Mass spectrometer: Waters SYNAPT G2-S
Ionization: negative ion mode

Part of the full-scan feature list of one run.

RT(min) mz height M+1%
11.28 528.270 4.0e2 -
11.30 227.202 2.8e3 -
11.30 656.375 1.4e3 45
11.30 772.497 5.4e2 -
11.30 842.479 4.1e2 -
11.31 638.296 8.2e2 -
11.31 672.386 5.8e2 -
11.31 816.544 5.8e2 -
11.33 576.331 1.7e3 -
11.33 436.319 6.8e2 -
11.33 624.202 6.1e2 -
11.33 740.216 5.8e2 -
11.35 620.355 9.4e2 -
11.35 621.437 6.7e2 -
11.35 600.203 6.5e2 -
11.38 603.352 4.2e3 35
11.38 457.295 3.0e3 -
11.38 467.297 1.6e3 -
11.38 967.427 4.8e2 -
11.38 810.397 4.6e2 -
11.39 299.258 2.7e3 -
11.39 681.401 1.7e3 48
11.39 910.540 1.7e3 62
11.39 606.376 1.6e3 -
11.39 658.408 1.0e3 -
11.39 976.588 7.3e2 -
11.39 479.256 7.2e2 -
11.39 366.301 5.0e2 -
11.39 263.132 4.1e2 -
11.41 826.592 3.4e3 48
11.41 421.226 3.0e3 23
11.41 1086.608 1.9e3 39
11.41 307.195 1.9e3 -
11.41 690.394 1.9e3 -
11.41 566.344 1.7e3 -
11.41 710.473 1.4e3 -
11.41 490.282 1.2e3 33
11.41 622.370 1.2e3 -
11.41 309.174 1.0e3 -
11.41 395.244 9.7e2 -
11.41 337.205 9.7e2 -
11.41 479.279 7.6e2 -
11.41 868.518 7.5e2 -
11.41 251.132 7.5e2 -
11.41 911.539 7.4e2 -
11.41 231.211 7.4e2 -
11.41 235.101 7.4e2 -
11.41 936.554 7.3e2 -
11.41 409.310 6.4e2 -
11.41 677.430 6.2e2 -
11.41 662.329 4.8e2 -
11.41 339.255 4.6e2 -
11.41 295.158 4.2e2 -
11.43 564.238 1.6e3 -
11.43 385.147 7.5e2 -
11.43 506.338 6.3e2 -
11.43 841.543 5.3e2 -
11.43 278.188 4.4e2 -
11.43 478.297 4.1e2 -
11.43 333.247 4.1e2 -
11.45 321.209 1.5e3 -
11.45 826.557 1.1e3 64
11.45 966.431 7.0e2 -
11.45 571.348 6.8e2 -
11.45 365.233 6.1e2 -
11.45 695.242 4.8e2 -
11.46 489.312 2.7e3 -
11.46 283.110 2.2e3 18
11.46 439.284 2.1e3 -
11.46 369.300 1.5e3 -
11.46 631.300 1.4e3 -
11.46 664.254 1.4e3 -
11.46 828.477 8.8e2 -
11.46 937.561 6.6e2 65
11.46 890.548 5.9e2 -
11.46 1088.613 5.2e2 -
11.46 502.286 4.9e2 -
11.46 460.308 4.1e2 -
11.48 860.414 4.3e3 64
11.48 397.236 3.8e3 -
11.48 392.316 3.7e3 -
11.48 534.355 8.2e2 -
11.50 594.376 1.3e3 33
11.50 899.553 5.8e2 -
11.51 160.936 2.7e3 -
11.51 467.309 2.6e3 -
11.51 672.385 2.6e3 37
11.51 255.233 2.5e3 -
11.51 936.558 1.2e3 -
11.51 492.256 1.1e3 -
11.51 413.232 1.0e3 -
11.51 481.302 1.0e3 -
11.51 479.318 9.2e2 -
11.51 804.477 8.8e2 50
11.51 471.266 8.7e2 -
11.51 159.940 7.6e2 -
11.51 528.274 7.2e2 -
11.51 307.223 7.1e2 -
11.51 381.246 7.0e2 -
11.51 828.489 6.7e2 -
11.51 822.524 5.3e2 -
11.51 906.551 5.3e2 -
11.51 221.153 5.1e2 -
11.51 365.197 4.6e2 -
11.51 908.562 4.3e2 -
11.51 844.493 4.1e2 -
11.51 829.476 4.1e2 -
11.53 500.277 3.8e3 22
11.53 812.518 3.1e3 64
11.53 117.929 3.1e3 11
11.53 194.906 3.0e3 -
11.53 524.277 3.0e3 47
11.53 581.453 3.0e3 -
11.53 377.163 2.9e3 -
11.53 778.499 2.2e3 50
11.53 505.335 1.7e3 -
11.53 238.913 1.6e3 -
11.53 118.927 1.2e3 -
11.53 632.355 1.2e3 -
11.53 463.287 9.9e2 -
11.53 114.934 9.6e2 -
11.53 806.531 9.5e2 35
11.53 505.272 7.4e2 36
11.53 554.476 7.4e2 -
11.53 754.498 7.1e2 -
11.53 381.232 6.9e2 -
11.53 765.511 6.5e2 -
11.53 387.218 6.5e2 -
11.53 459.293 6.3e2 -
11.53 552.272 6.1e2 -
11.53 636.387 5.9e2 -
11.53 267.078 4.7e2 -
11.53 161.935 4.6e2 -
11.53 493.333 4.6e2 -
11.53 468.299 4.2e2 -
11.56 457.316 8.0e2 -
11.56 594.248 5.3e2 -
11.56 946.538 5.1e2 -
11.58 493.295 1.8e3 35
11.58 467.315 8.0e2 -
11.59 343.285 1.1e3 -
11.59 433.331 1.0e3 -
11.61 578.345 3.4e3 37
11.61 317.249 1.5e3 -
11.61 678.268 1.0e3 70
11.63 241.218 4.1e3 -
11.63 397.235 1.2e3 -
11.63 995.474 8.7e2 -
11.63 566.255 5.6e2 -
11.63 839.421 4.3e2 -
11.65 412.288 2.9e3 -
11.65 471.332 2.7e3 -
11.65 466.329 2.1e3 30
11.65 455.189 1.1e3 -
11.65 512.213 8.6e2 -
11.66 381.336 5.4e2 -
11.68 810.505 3.6e3 57
11.68 994.471 1.3e3 -
11.70 405.173 4.2e3 31
11.70 373.235 1.3e3 -
11.70 634.370 1.1e3 24
11.70 690.432 6.7e2 51
11.70 796.509 5.8e2 45
11.71 299.259 2.7e3 -
11.71 367.157 6.9e2 -
11.71 912.440 5.7e2 -
11.74 910.428 9.2e2 57
11.74 589.184 6.0e2 37
11.76 457.187 3.9e3 -
11.76 998.467 1.0e3 57
11.76 553.334 5.3e2 -
11.78 551.327 2.6e3 -
11.78 515.351 1.4e3 -
11.78 325.275 8.2e2 -
11.78 580.491 6.2e2 -
11.78 168.990 5.4e2 -
11.78 896.542 4.9e2 -
11.78 269.250 4.4e2 -
11.79 662.439 9.3e2 28
11.81 427.284 3.1e3 -
11.81 293.248 1.2e3 -
11.83 577.343 4.5e3 38
11.83 541.366 3.2e3 -
11.83 277.123 3.1e3 -
11.83 340.286 1.9e3 -
11.83 604.362 1.4e3 29
11.85 431.189 1.4e3 -
11.85 399.252 9.7e2 -
11.86 368.317 3.1e3 -
11.88 535.398 1.6e3 31
11.88 635.324 7.3e2 -
11.88 594.249 5.1e2 31
11.88 951.566 4.9e2 -
11.93 75.009 5.5e2 -
11.94 394.332 4.4e3 -
11.94 492.266 5.5e2 -
11.94 381.225 4.6e2 -
11.96 494.324 2.8e3 31
11.96 341.269 2.2e3 -
11.96 283.263 2.0e3 -
11.96 279.163 1.9e3 17
11.96 277.184 1.3e3 23
11.96 253.253 1.3e3 -
11.96 505.336 1.2e3 -
11.96 319.264 1.1e3 -
11.96 439.285 1.1e3 44
11.96 457.288 9.9e2 30
11.96 251.132 9.4e2 -
11.96 678.433 8.4e2 46
11.96 367.285 7.7e2 31
11.96 325.184 7.7e2 -
11.96 311.169 5.9e2 -
11.96 325.310 4.5e2 -
11.96 367.214 4.3e2 -
11.98 595.318 4.2e3 24
11.98 216.854 4.0e3 -
11.98 293.179 3.5e3 -
11.98 353.163 2.7e3 -
11.98 327.233 2.3e3 24
11.98 238.913 2.2e3 -
11.98 339.253 2.0e3 -
11.98 791.530 1.8e3 49
11.98 353.342 1.5e3 16
11.98 307.195 1.4e3 21
11.98 896.555 1.4e3 -
11.98 467.312 1.3e3 -
11.98 199.851 1.2e3 -
11.98 217.854 1.0e3 -
11.98 275.168 8.5e2 -
11.98 463.288 7.4e2 -
11.98 437.266 7.4e2 -
11.98 176.896 6.9e2 -
11.98 303.199 6.7e2 -
11.98 321.208 6.5e2 -
11.98 670.388 6.5e2 -
11.98 177.903 5.9e2 -
11.98 277.122 5.2e2 -
11.98 381.337 4.9e2 -
11.98 277.147 4.8e2 -
11.98 646.406 4.8e2 -
11.98 205.160 4.6e2 -
11.99 160.936 4.3e3 -
11.99 99.926 4.3e3 -
11.99 142.925 2.4e3 -
11.99 118.927 1.6e3 -
11.99 159.939 1.0e3 -
11.99 351.220 8.8e2 -
11.99 309.173 8.4e2 -
11.99 437.306 8.3e2 -
11.99 441.300 5.8e2 -
11.99 868.519 4.5e2 -
12.01 114.934 1.6e3 -
12.01 339.200 5.8e2 -
12.01 161.936 5.3e2 -
12.03 117.929 4.5e3 8
12.03 379.179 2.2e3 -
12.03 499.364 1.3e3 -
12.03 195.906 1.1e3 -
12.03 741.512 8.2e2 -
12.03 325.275 7.1e2 -
12.03 670.396 5.5e2 -
12.03 237.917 5.5e2 -
12.03 590.341 5.2e2 -
12.03 239.913 4.9e2 -
12.03 292.203 4.6e2 -
12.03 433.333 4.5e2 -
12.03 660.389 4.4e2 -
12.03 316.890 4.2e2 -
12.05 487.297 1.6e3 -
12.13 627.498 1.9e3 44
12.13 375.251 1.6e3 -
12.13 1024.481 1.1e3 67
12.13 994.471 8.4e2 -
12.13 910.565 8.3e2 -
12.13 965.425 7.2e2 -
12.13 367.213 4.4e2 -
12.14 327.254 4.3e3 -
12.14 538.421 1.3e3 -
12.14 266.151 1.1e3 -
12.14 605.368 9.9e2 -
12.14 787.520 8.8e2 -
12.14 727.423 6.8e2 -
12.14 886.431 5.9e2 -
12.14 828.498 5.3e2 -
12.14 844.495 5.2e2 -
12.14 728.421 5.2e2 -
12.16 283.264 3.2e3 15
12.16 529.279 3.1e3 43
12.16 848.415 2.6e3 61
12.16 867.506 2.1e3 -
12.16 778.500 2.0e3 -
12.16 371.281 1.6e3 -
12.16 806.530 1.5e3 -
12.16 662.329 1.4e3 -
12.16 868.530 1.1e3 59
12.16 297.244 9.8e2 -
12.16 279.233 9.4e2 -
12.16 235.101 8.0e2 -
12.16 467.318 5.7e2 -
12.16 570.465 5.1e2 -
12.16 618.376 4.9e2 -
12.16 477.281 4.6e2 -
12.16 909.677 4.4e2 -
12.16 815.488 4.3e2 -
12.16 395.245 4.2e2 -
12.16 101.934 4.2e2 -
12.16 536.298 4.1e2 -
12.16 872.402 4.0e2 -
12.18 786.505 3.5e3 58
12.18 528.274 2.3e3 -
12.18 303.233 1.7e3 21
12.18 165.979 1.4e3 -
12.18 552.271 1.2e3 39
12.18 309.175 1.1e3 -
12.18 787.539 1.1e3 -
12.18 686.475 1.0e3 50
12.18 834.399 1.0e3 52
12.18 758.473 9.6e2 70
12.18 478.293 8.7e2 -
12.18 710.475 7.7e2 40
12.18 623.344 7.6e2 -
12.18 799.532 6.8e2 45
12.18 830.494 6.8e2 50
12.18 295.158 6.6e2 -
12.18 283.242 5.7e2 -
12.18 796.515 5.6e2 -
12.18 508.341 4.7e2 -
12.18 756.517 4.6e2 -
12.18 840.468 4.3e2 -
12.19 353.270 4.1e3 -
12.19 839.530 4.0e3 70
12.19 788.520 4.0e3 39
12.19 483.278 3.8e3 27
12.19 950.573 3.8e3 52
12.19 526.291 3.1e3 32
12.19 874.542 2.8e3 44
12.19 327.233 2.6e3 24
12.19 480.309 1.7e3 35
12.19 842.552 1.7e3 48
12.19 686.329 1.5e3 35
12.19 498.262 1.5e3 -
12.19 938.572 1.4e3 46
12.19 810.503 1.4e3 52
12.19 780.513 1.3e3 43
12.19 604.361 1.2e3 -
12.19 337.205 1.0e3 -
12.19 452.278 9.6e2 -
12.19 782.531 8.4e2 56
12.19 599.319 8.1e2 -
12.19 505.336 7.9e2 -
12.19 814.537 7.7e2 -
12.19 585.197 6.8e2 -
12.19 870.549 6.3e2 -
12.19 690.434 6.3e2 -
12.19 882.543 5.3e2 -
12.19 822.527 5.2e2 -
12.19 351.326 5.1e2 -
12.19 578.345 5.0e2 40
12.19 329.248 5.0e2 -
12.19 600.207 4.7e2 -
12.19 586.198 4.3e2 -
12.21 601.410 4.5e3 32
12.21 421.226 2.2e3 23
12.21 934.580 1.8e3 61
12.21 808.545 1.5e3 34
12.21 476.277 1.2e3 -
12.21 770.514 1.1e3 56
12.21 205.160 1.1e3 -
12.21 596.321 1.0e3 31
12.21 325.310 1.0e3 -
12.21 337.236 9.7e2 -
12.21 528.308 8.6e2 33
12.21 606.373 8.0e2 -
12.21 294.182 7.8e2 -
12.21 804.516 7.4e2 55
12.21 624.202 6.9e2 52
12.21 630.377 6.5e2 -
12.21 880.533 6.5e2 71
12.21 100.926 6.5e2 -
12.21 349.240 6.3e2 -
12.21 814.523 6.3e2 -
12.21 816.538 6.3e2 -
12.21 858.413 6.3e2 61
12.21 807.533 6.1e2 -
12.21 590.346 6.0e2 -
12.21 832.512 5.3e2 -
12.21 688.344 5.3e2 -
12.21 800.534 5.2e2 -
12.21 674.404 4.7e2 -
12.21 263.132 4.5e2 -
12.21 663.332 4.4e2 -
12.21 369.338 4.3e2 -
12.21 906.547 4.1e2 70
12.21 776.486 4.1e2 -
12.21 864.532 4.0e2 -
12.23 768.536 2.5e3 36
12.23 457.288 2.3e3 32
12.23 934.573 1.5e3 75
12.23 732.560 1.4e3 46
12.23 922.542 1.3e3 87
